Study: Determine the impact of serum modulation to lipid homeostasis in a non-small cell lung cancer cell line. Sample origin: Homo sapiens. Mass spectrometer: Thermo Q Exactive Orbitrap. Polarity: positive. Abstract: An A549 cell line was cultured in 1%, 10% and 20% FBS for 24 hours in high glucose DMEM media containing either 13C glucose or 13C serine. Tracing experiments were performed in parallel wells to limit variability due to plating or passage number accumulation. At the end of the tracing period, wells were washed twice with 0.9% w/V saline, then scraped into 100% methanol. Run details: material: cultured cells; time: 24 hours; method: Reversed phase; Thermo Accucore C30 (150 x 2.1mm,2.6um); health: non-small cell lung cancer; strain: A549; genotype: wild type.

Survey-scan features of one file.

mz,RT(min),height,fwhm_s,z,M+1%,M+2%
630.332,18.73,1.4e5,7,-,-,-
704.210,18.73,1.3e5,3,-,-,-
833.685,18.74,6.5e5,21,1,40,39
795.572,18.74,6.3e5,11,-,-,-
832.682,18.74,5.4e5,21,-,-,-
1040.334,18.74,2.3e5,6,-,-,-
835.602,18.74,2.0e5,18,-,-,-
843.718,18.74,1.7e5,7,-,-,-
812.517,18.75,4.9e5,10,1,53,-
807.614,18.75,1.9e5,7,-,-,-
790.559,18.76,5.6e5,10,1,60,-
800.592,18.76,1.7e5,8,-,-,-
765.641,18.77,9.1e5,20,1,33,-
823.630,18.77,4.3e5,10,1,37,-
793.569,18.77,2.6e5,13,-,-,-
822.626,18.77,2.4e5,9,-,-,-
1041.335,18.77,2.1e5,6,1,84,-
614.178,18.77,1.6e5,11,-,-,-
254.161,18.77,1.1e5,7,-,-,-
828.642,18.78,3.3e5,7,-,-,-
808.620,18.78,2.0e5,24,-,-,-
712.608,18.78,1.9e5,6,-,-,-
743.578,18.78,1.7e5,6,-,-,-
824.616,18.78,1.3e5,9,-,-,-
730.533,18.78,1.2e5,4,-,-,-
521.503,18.79,6.1e5,25,1,39,-
851.629,18.79,4.2e5,10,1,52,-
746.596,18.79,1.9e5,3,-,-,-
706.538,18.79,1.4e5,7,-,-,-
417.729,18.80,1.8e5,18,-,-,-
825.638,18.80,1.8e5,7,-,-,-
540.503,18.81,8.9e5,6,1,38,-
811.592,18.81,8.0e5,9,-,-,-
332.320,18.81,5.0e5,6,-,-,-
288.258,18.81,2.9e5,5,-,-,-
596.469,18.82,2.5e5,5,-,-,-
1056.274,18.83,2.3e5,9,1,77,76
559.517,18.83,2.1e5,6,-,-,-
798.600,18.83,1.4e5,5,-,-,-
850.249,18.83,1.3e5,6,-,-,-
708.511,18.84,2.2e5,25,-,-,-
704.210,18.84,1.3e5,7,-,-,-
1220.344,18.84,1.2e5,3,-,-,-
851.251,18.84,1.2e5,3,-,-,-
556.441,18.84,1.1e5,5,-,-,-
686.556,18.84,2.5e5,12,-,-,-
315.195,18.84,1.2e5,5,-,-,-
821.622,18.85,3.0e5,4,-,-,-
685.435,18.85,1.6e5,17,-,-,-
715.547,18.85,1.1e5,3,-,-,-
360.323,18.86,1.4e5,9,-,-,-
341.100,18.86,1.4e5,13,-,-,-
810.656,18.87,3.5e5,23,-,-,-
778.575,18.87,2.2e5,3,-,-,-
406.138,18.87,1.2e5,10,-,-,-
774.543,18.88,2.5e5,8,1,50,-
612.163,18.88,1.1e5,6,-,-,-
751.534,18.88,1.1e5,3,-,-,-
552.274,18.88,1.0e5,4,-,-,-
741.594,18.89,6.4e5,6,-,-,-
560.470,18.89,2.9e5,9,-,-,-
336.310,18.89,1.2e5,9,-,-,-
763.634,18.90,7.0e5,8,-,-,-
750.591,18.90,3.8e5,10,-,-,-
748.526,18.90,3.6e5,7,1,43,-
756.554,18.90,3.1e5,7,-,-,-
736.577,18.90,2.6e5,11,-,-,-
879.687,18.90,1.6e5,7,-,-,-
678.545,18.90,1.3e5,5,-,-,-
767.647,18.92,3.4e5,10,-,-,-
812.654,18.92,2.6e5,11,-,-,-
783.630,18.93,1.0e6,11,-,-,-
826.663,18.93,7.1e5,18,-,-,-
830.673,18.93,5.9e5,31,-,-,-
799.591,18.93,5.4e5,10,-,-,-
687.566,18.93,4.7e5,6,1,37,-
673.590,18.93,3.8e5,6,1,43,69
745.664,18.93,3.8e5,6,-,-,-
553.368,18.93,3.2e5,8,-,-,-
661.550,18.93,2.5e5,7,-,-,-
540.534,18.93,1.9e5,6,-,-,-
854.685,18.93,1.4e5,8,-,-,-
868.655,18.93,1.3e5,14,-,-,-
689.197,18.93,1.2e5,5,-,-,-
635.539,18.93,1.1e5,3,-,-,-
798.539,18.94,7.2e5,6,1,53,-
796.581,18.94,6.6e5,21,-,-,-
814.661,18.94,3.3e5,11,-,-,-
671.584,18.94,3.2e5,6,1,58,-
322.077,18.94,2.0e5,158,-,-,-
669.576,18.94,1.9e5,6,-,-,-
851.674,18.94,1.6e5,9,-,-,-
820.521,18.94,1.5e5,4,-,-,-
338.144,18.94,1.0e5,9,-,-,-
831.679,18.95,9.9e5,22,-,-,-
740.558,18.95,6.5e5,14,1,45,-
723.590,18.95,6.3e5,6,-,-,-
815.664,18.95,5.6e5,12,1,67,103
743.658,18.95,5.3e5,6,-,-,-
782.627,18.95,5.0e5,11,-,-,-
737.638,18.95,5.0e5,6,1,42,74
741.652,18.95,4.4e5,6,-,-,-
801.551,18.95,3.6e5,6,1,53,44
736.635,18.95,3.5e5,6,-,-,-
747.671,18.95,3.1e5,6,-,-,-
822.598,18.95,3.1e5,9,1,46,-
846.658,18.95,2.2e5,15,-,-,-
820.682,18.95,1.9e5,13,-,-,-
415.036,18.95,1.4e5,6,-,-,-
512.416,18.95,1.1e5,5,-,-,-
722.703,18.95,1.0e5,5,-,-,-
503.107,18.96,3.2e5,7,1,36,-
825.606,18.96,3.0e5,8,-,-,-
725.163,18.96,2.0e5,7,-,-,-
856.691,18.96,1.4e5,6,-,-,-
342.107,18.96,1.2e5,10,-,-,-
754.605,18.97,2.9e5,8,-,-,-
857.694,18.97,2.5e5,9,-,-,-
786.251,18.97,1.5e5,4,-,-,-
749.608,18.98,9.4e5,4,1,74,55
769.582,18.98,2.0e5,6,-,-,-
692.691,18.98,1.8e5,7,-,-,-
809.623,18.98,1.8e5,22,-,-,-
852.677,18.98,1.6e5,10,-,-,-
267.171,18.98,1.6e5,26,-,-,-
859.703,18.98,1.4e5,6,-,-,-
359.028,18.98,1.2e5,6,-,-,-
792.587,18.99,8.3e5,10,1,53,-
819.678,18.99,4.3e5,12,-,-,-
783.647,18.99,3.6e5,7,-,-,-
865.651,18.99,2.2e5,29,-,-,-
853.681,18.99,2.2e5,9,-,-,-
782.545,18.99,1.9e5,7,-,-,-
811.631,18.99,1.7e5,9,-,-,-
847.662,18.99,1.7e5,10,-,-,-
769.673,18.99,1.6e5,3,-,-,-
845.655,19.00,4.8e5,14,-,-,-
817.590,19.00,1.8e5,12,-,-,-
833.663,19.00,1.2e5,4,-,-,-
850.672,19.00,1.1e5,4,-,-,-
784.652,19.01,4.3e5,6,1,76,-
813.658,19.01,3.9e5,11,-,-,-
818.674,19.01,2.8e5,12,-,-,-
821.684,19.01,2.2e5,14,-,-,-
356.069,19.01,1.2e5,3,-,-,-
336.310,19.01,1.2e5,8,-,-,-
759.569,19.02,5.1e5,6,-,-,-
837.678,19.02,2.0e5,10,-,-,-
798.588,19.02,1.5e5,8,-,-,-
839.684,19.02,1.4e5,10,-,-,-
360.323,19.02,1.3e5,9,-,-,-
794.569,19.03,3.5e5,9,1,58,-
825.639,19.03,2.8e5,11,-,-,-
591.534,19.03,1.4e5,4,-,-,-
285.184,19.03,1.3e5,24,-,-,-
774.617,19.04,6.0e5,3,-,-,-
786.658,19.04,3.2e5,7,-,-,-
835.671,19.04,2.4e5,11,-,-,-
1197.629,19.04,1.8e5,5,-,-,-
689.572,19.04,1.5e5,9,-,-,-
419.315,19.04,1.2e5,3,-,-,-
481.443,19.04,1.1e5,7,-,-,-
882.276,19.05,6.2e5,6,1,41,-
905.352,19.05,3.7e5,5,-,-,-
773.580,19.05,2.7e5,10,-,-,-
727.628,19.05,2.3e5,5,-,-,-
898.250,19.05,2.3e5,5,-,-,-
676.527,19.05,1.8e5,5,-,-,-
824.615,19.05,1.5e5,6,-,-,-
248.058,19.05,1.2e5,9,-,-,-
299.200,19.05,1.0e5,3,-,-,-
770.570,19.06,9.9e5,9,1,52,31
735.563,19.06,6.6e5,9,1,43,-
920.351,19.06,4.1e5,4,-,-,-
501.383,19.06,1.5e5,9,-,-,-
725.622,19.06,1.4e5,3,-,-,-
249.133,19.06,1.2e5,11,-,-,-
468.389,19.06,1.1e5,10,-,-,-
561.524,19.06,7.0e5,6,1,38,-
721.607,19.06,4.2e5,3,-,-,-
652.660,19.06,3.4e5,8,1,47,-
746.509,19.06,2.8e5,3,1,59,-
477.477,19.06,2.4e5,36,-,-,-
739.576,19.06,2.3e5,5,-,-,-
741.584,19.06,2.2e5,6,-,-,-
339.289,19.06,1.6e5,9,-,-,-
846.636,19.06,1.5e5,11,-,-,-
462.297,19.06,1.3e5,2,-,-,-
406.138,19.06,1.2e5,7,-,-,-
710.570,19.07,7.5e5,7,-,-,-
709.566,19.07,7.0e5,7,-,-,-
727.535,19.07,5.6e5,6,-,-,-
826.630,19.07,3.5e5,14,-,-,-
816.588,19.07,2.4e5,11,-,-,-
364.261,19.07,1.6e5,4,-,-,-
565.539,19.07,1.3e5,3,-,-,-
698.360,19.07,1.2e5,6,-,-,-
342.107,19.07,1.2e5,5,-,-,-
399.250,19.07,1.1e5,6,-,-,-
750.541,19.08,4.9e5,9,1,45,-
740.599,19.08,2.2e5,6,-,-,-
622.649,19.09,4.0e5,7,1,48,-
388.393,19.09,1.4e5,13,-,-,-
583.592,19.10,5.1e5,5,1,39,-
581.585,19.10,4.3e5,6,1,38,-
585.599,19.10,3.6e5,6,-,-,-
573.558,19.10,3.6e5,5,-,-,-
587.606,19.10,2.7e5,5,-,-,-
742.607,19.10,2.1e5,6,-,-,-
605.622,19.10,1.8e5,6,-,-,-
827.635,19.10,1.7e5,7,-,-,-
586.542,19.10,1.7e5,6,-,-,-
373.097,19.10,1.4e5,18,-,-,-
579.580,19.11,3.7e5,5,1,46,-
575.565,19.11,3.4e5,5,-,-,-
571.552,19.11,3.1e5,5,-,-,-
569.545,19.11,2.3e5,4,-,-,-
810.655,19.11,1.7e5,5,-,-,-
828.638,19.11,1.6e5,3,-,-,-
523.471,19.11,1.4e5,3,-,-,-
778.712,19.12,4.3e5,12,-,-,-
742.573,19.12,4.2e5,14,-,-,-
577.572,19.12,3.1e5,5,-,-,-
874.308,19.12,3.1e5,5,-,-,-
558.508,19.12,2.4e5,7,-,-,-
755.705,19.12,1.9e5,10,-,-,-
780.211,19.12,1.3e5,10,-,-,-
315.195,19.12,1.3e5,10,-,-,-
698.255,19.13,6.6e5,7,1,55,43
298.285,19.13,1.8e5,3,-,-,-
866.654,19.13,1.7e5,15,-,-,-
777.549,19.14,7.7e5,7,1,46,36
891.336,19.14,2.5e5,5,-,-,-
784.662,19.15,5.7e5,11,-,-,-
564.537,19.15,2.8e5,10,-,-,-
328.324,19.15,2.5e5,7,-,-,-
855.689,19.15,2.5e5,22,1,62,-
606.537,19.15,2.3e5,7,-,-,-
700.572,19.15,1.9e5,19,-,-,-
566.546,19.15,1.9e5,5,-,-,-
371.326,19.15,1.6e5,63,-,-,-
560.525,19.15,1.6e5,3,-,-,-
883.709,19.15,1.4e5,5,-,-,-
771.622,19.16,1.0e6,4,-,-,-
609.608,19.16,9.6e5,5,1,39,-
601.581,19.16,9.3e5,6,1,36,-
587.534,19.16,8.8e5,6,1,36,20
768.679,19.16,7.9e5,13,-,-,-
595.561,19.16,7.3e5,6,-,-,-
779.714,19.16,7.2e5,13,1,28,38
611.540,19.16,6.5e5,6,1,40,-
605.595,19.16,6.1e5,6,1,44,-
786.669,19.16,6.1e5,10,-,-,-
596.565,19.16,5.2e5,6,-,-,-
779.646,19.16,4.6e5,8,-,-,-
864.647,19.16,4.4e5,21,-,-,-
593.554,19.16,4.0e5,5,-,-,-
796.521,19.16,3.8e5,8,1,64,-
602.523,19.16,3.0e5,7,1,53,-
594.558,19.16,3.0e5,6,-,-,-
600.518,19.16,2.5e5,14,1,56,-
316.283,19.16,2.3e5,9,-,-,-
1115.353,19.16,2.2e5,6,1,93,-
591.547,19.16,2.1e5,7,-,-,-
868.659,19.16,2.1e5,22,-,-,-
670.561,19.16,2.1e5,17,-,-,-
326.317,19.16,2.0e5,5,-,-,-
563.533,19.16,1.9e5,18,-,-,-
330.330,19.16,1.9e5,6,-,-,-
1114.354,19.16,1.9e5,5,-,-,-
552.497,19.16,1.8e5,5,-,-,-
871.671,19.16,1.6e5,26,-,-,-
618.577,19.16,1.5e5,3,-,-,-
592.550,19.16,1.5e5,2,-,-,-
799.532,19.16,1.5e5,5,-,-,-
590.554,19.16,1.4e5,8,-,-,-
313.273,19.16,1.3e5,6,-,-,-
870.666,19.16,1.3e5,13,-,-,-
727.614,19.17,9.2e5,10,-,-,-
611.615,19.17,9.2e5,5,1,40,-
778.574,19.17,8.7e5,11,-,-,-
627.597,19.17,7.6e5,6,-,-,-
603.588,19.17,7.1e5,5,1,39,-
613.621,19.17,6.9e5,5,1,27,-
607.602,19.17,6.4e5,6,1,50,-
584.524,19.17,5.1e5,11,1,48,-
629.603,19.17,4.9e5,7,-,-,-
615.628,19.17,4.6e5,6,-,-,-
342.299,19.17,3.7e5,8,-,-,-
592.489,19.17,2.2e5,7,-,-,-
790.588,19.17,2.2e5,18,1,80,-
326.308,19.17,2.1e5,5,-,-,-
784.560,19.17,2.1e5,14,-,-,-
608.544,19.17,1.9e5,9,-,-,-
617.634,19.17,1.8e5,5,-,-,-
879.697,19.17,1.8e5,9,-,-,-
619.569,19.17,1.7e5,5,-,-,-
589.479,19.17,1.6e5,9,-,-,-
324.301,19.17,1.6e5,5,-,-,-
881.704,19.17,1.5e5,9,-,-,-
324.310,19.17,1.3e5,5,-,-,-
342.107,19.17,1.2e5,7,-,-,-
769.591,19.18,9.4e5,15,-,-,-
610.540,19.18,4.2e5,6,-,-,-
637.631,19.18,3.1e5,6,1,42,88
604.530,19.18,3.0e5,8,1,49,-
631.610,19.18,2.4e5,6,-,-,-
616.571,19.18,2.0e5,9,-,-,-
780.583,19.18,1.9e5,7,-,-,-
612.557,19.18,1.9e5,5,-,-,-
578.513,19.18,1.8e5,9,-,-,-
743.576,19.18,1.8e5,10,-,-,-
322.294,19.18,1.6e5,6,-,-,-
704.210,19.18,1.5e5,11,-,-,-
328.314,19.18,1.4e5,3,-,-,-
625.590,19.19,8.3e5,6,1,41,-
623.584,19.19,6.2e5,6,1,52,-
781.584,19.19,5.4e5,11,1,33,42
621.577,19.19,4.2e5,6,1,61,-
314.268,19.19,4.0e5,7,-,-,-
782.655,19.19,4.0e5,10,-,-,-
633.617,19.19,2.3e5,7,1,58,-
632.553,19.19,2.1e5,3,-,-,-
832.682,19.19,1.5e5,5,-,-,-
350.326,19.19,1.4e5,3,-,-,-
1368.381,19.20,1.0e6,6,1,118,-
635.623,19.20,2.9e5,6,-,-,-
628.600,19.20,2.1e5,10,-,-,-
641.644,19.20,2.0e5,6,-,-,-
707.571,19.20,1.9e5,4,-,-,-
628.540,19.20,1.9e5,5,-,-,-
630.608,19.20,1.5e5,3,-,-,-
556.172,19.20,1.5e5,29,-,-,-
851.675,19.20,1.5e5,9,-,-,-
708.510,19.20,1.3e5,7,-,-,-
630.546,19.21,2.1e5,5,-,-,-
634.560,19.21,1.5e5,4,-,-,-
618.506,19.22,2.9e5,7,-,-,-
848.629,19.22,1.1e5,7,-,-,-
893.673,19.23,3.3e5,10,1,61,89
818.224,19.23,2.5e5,6,1,61,-
897.686,19.23,2.4e5,8,-,-,-
1131.292,19.23,2.3e5,10,1,86,-
285.184,19.24,1.7e5,11,-,-,-
777.233,19.24,1.4e5,29,-,-,-
406.138,19.24,1.2e5,5,-,-,-
890.662,19.25,3.4e5,13,1,56,46
802.643,19.25,2.4e5,3,-,-,-
1130.292,19.25,1.9e5,10,-,-,-
598.603,19.27,2.7e5,5,-,-,-
782.607,19.27,1.7e5,6,-,-,-
580.592,19.27,1.3e5,4,-,-,-
792.551,19.28,4.4e5,5,1,38,-
809.665,19.28,3.8e5,7,1,54,-
751.545,19.28,1.3e5,6,-,-,-
801.641,19.28,7.9e5,6,-,-,-
773.580,19.28,5.6e5,5,-,-,-
775.586,19.28,1.9e5,3,-,-,-
509.475,19.28,1.7e5,39,-,-,-
566.552,19.29,2.6e5,5,-,-,-
629.551,19.29,1.8e5,5,-,-,-
548.540,19.29,1.5e5,3,-,-,-
852.646,19.29,1.3e5,6,-,-,-
612.162,19.29,1.2e5,8,-,-,-
313.273,19.29,1.1e5,5,-,-,-
757.585,19.31,8.4e5,6,-,-,-
784.584,19.31,4.1e5,14,-,-,-
839.714,19.31,2.7e5,15,1,71,-
704.210,19.31,1.2e5,11,-,-,-
770.626,19.32,9.9e5,9,-,-,-
551.550,19.32,2.3e5,10,-,-,-
851.659,19.32,1.5e5,13,-,-,-
799.724,19.32,1.4e5,5,-,-,-
682.486,19.32,1.4e5,22,-,-,-
248.058,19.32,1.0e5,7,-,-,-
825.667,19.33,1.0e6,13,-,-,-
836.612,19.33,8.7e5,10,1,49,16
824.664,19.33,8.2e5,11,-,-,-
837.707,19.33,5.8e5,14,-,-,-
734.606,19.33,5.0e5,11,1,38,-
843.727,19.33,3.7e5,14,-,-,-
784.621,19.33,2.9e5,17,-,-,-
609.592,19.33,2.8e5,6,1,53,-
842.724,19.33,2.1e5,14,-,-,-
846.635,19.33,1.8e5,9,-,-,-
741.563,19.33,1.5e5,5,-,-,-
730.531,19.33,1.3e5,3,-,-,-
853.668,19.33,1.2e5,15,-,-,-
839.620,19.34,5.0e5,10,1,55,97
837.686,19.34,2.7e5,22,-,-,-
841.700,19.34,2.0e5,11,-,-,-
849.749,19.34,1.9e5,14,-,-,-
843.707,19.34,1.8e5,11,-,-,-
815.615,19.35,9.8e5,10,1,38,-
698.359,19.35,1.2e5,6,-,-,-
373.097,19.35,1.2e5,3,-,-,-
399.250,19.35,9.8e4,5,-,-,-
824.735,19.36,4.5e5,12,-,-,-
831.666,19.36,3.4e5,9,1,52,55
826.570,19.36,2.6e5,13,1,59,-
